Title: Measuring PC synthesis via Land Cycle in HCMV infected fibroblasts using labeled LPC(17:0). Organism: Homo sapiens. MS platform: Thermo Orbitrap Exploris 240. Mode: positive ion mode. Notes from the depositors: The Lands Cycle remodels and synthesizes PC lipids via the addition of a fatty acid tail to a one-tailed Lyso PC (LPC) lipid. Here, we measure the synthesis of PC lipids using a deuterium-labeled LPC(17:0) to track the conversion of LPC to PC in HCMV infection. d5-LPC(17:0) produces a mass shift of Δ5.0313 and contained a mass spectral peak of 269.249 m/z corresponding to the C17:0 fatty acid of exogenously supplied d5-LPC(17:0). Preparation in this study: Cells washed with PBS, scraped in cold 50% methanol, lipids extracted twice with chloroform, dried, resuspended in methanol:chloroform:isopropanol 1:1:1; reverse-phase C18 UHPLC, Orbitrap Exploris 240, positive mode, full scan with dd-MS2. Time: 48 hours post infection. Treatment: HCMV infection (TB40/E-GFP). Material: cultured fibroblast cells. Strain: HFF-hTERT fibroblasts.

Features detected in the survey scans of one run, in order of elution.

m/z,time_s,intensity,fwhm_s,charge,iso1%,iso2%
764.6389,717,5.6e4,8,-,-,-
1019.8817,717,5.3e4,7,-,-,-
687.5470,717,4.4e5,5,1,51,-
736.6960,717,3.4e5,5,1,72,-
1320.1585,717,2.3e5,3,1,60,36
683.5732,717,1.2e5,5,-,-,-
678.6176,717,1.2e5,5,-,-,-
937.8026,717,8.0e4,7,-,-,-
948.8001,718,6.0e5,6,1,76,-
708.6646,718,3.0e5,5,1,57,-
1032.8941,718,2.6e5,6,1,75,-
712.6961,718,1.7e5,3,1,55,-
1315.2033,718,1.4e5,3,1,69,-
953.7555,718,1.2e5,7,1,69,-
722.6802,718,1.1e5,7,-,-,-
693.6280,718,9.5e4,4,-,-,-
225.1961,718,7.1e4,9,-,-,-
381.2975,718,6.1e4,14,-,-,-
650.5944,718,5.5e4,5,-,-,-
916.8312,719,7.3e5,8,1,72,-
633.5577,719,5.2e5,5,1,48,-
841.8002,719,1.3e5,7,1,66,-
925.8936,719,9.5e4,6,1,71,-
1282.1429,719,8.6e4,3,-,-,-
467.1651,719,8.2e4,71,-,-,-
577.5187,719,7.9e4,8,-,-,-
628.6024,719,6.9e4,3,-,-,-
790.5584,719,6.7e4,5,-,-,-
649.5913,719,6.6e4,5,-,-,-
973.8035,719,6.0e4,7,-,-,-
587.4556,719,6.0e4,6,-,-,-
895.7138,720,4.5e5,7,1,64,23
878.8157,720,2.7e5,7,-,-,-
857.6980,720,1.5e5,7,1,54,-
841.7241,721,7.1e5,6,1,73,20
892.8309,721,1.2e5,7,-,-,-
431.2427,721,6.0e4,61,-,-,-
910.7841,722,6.1e5,4,1,55,-
1008.8940,722,5.4e5,6,1,54,30
994.8783,722,3.7e5,5,1,76,-
